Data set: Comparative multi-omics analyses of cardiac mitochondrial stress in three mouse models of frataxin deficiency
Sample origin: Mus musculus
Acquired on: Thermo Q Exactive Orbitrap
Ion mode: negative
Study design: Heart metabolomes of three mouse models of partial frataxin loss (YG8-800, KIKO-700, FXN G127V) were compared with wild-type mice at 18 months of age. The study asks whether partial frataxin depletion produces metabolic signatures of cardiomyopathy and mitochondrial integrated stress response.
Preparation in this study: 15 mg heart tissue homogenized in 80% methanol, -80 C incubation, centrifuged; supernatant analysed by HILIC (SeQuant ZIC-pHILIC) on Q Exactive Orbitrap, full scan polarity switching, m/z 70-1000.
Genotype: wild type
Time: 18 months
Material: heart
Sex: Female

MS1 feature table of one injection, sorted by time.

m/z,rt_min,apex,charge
193.050,17.31,1.5e4,-
299.007,17.34,4.9e4,-
163.999,17.34,1.6e4,-
211.134,17.34,1.4e4,-
207.009,17.36,1.0e5,-
261.017,17.36,2.7e4,-
249.020,17.36,1.5e4,-
137.003,17.38,1.0e5,-
137.072,17.38,1.6e4,-
223.029,17.38,1.5e4,-
89.027,17.40,2.8e4,-
114.030,17.40,2.4e4,-
112.990,17.40,1.7e4,-
282.958,17.43,5.0e4,-
118.969,17.43,4.1e4,-
119.025,17.43,1.8e4,-
426.022,17.43,1.4e4,-
99.006,17.45,1.3e5,-
223.020,17.45,1.1e5,-
283.029,17.45,3.6e4,-
381.009,17.45,2.5e4,-
364.961,17.45,2.4e4,-
204.970,17.45,1.7e4,-
209.004,17.45,1.6e4,-
116.972,17.47,1.2e5,-
142.020,17.47,1.0e5,-
164.998,17.47,7.1e4,-
143.991,17.47,4.9e4,-
305.023,17.47,4.2e4,-
192.958,17.47,2.2e4,-
157.033,17.47,1.8e4,-
128.040,17.47,1.5e4,-
190.026,17.49,1.6e4,-
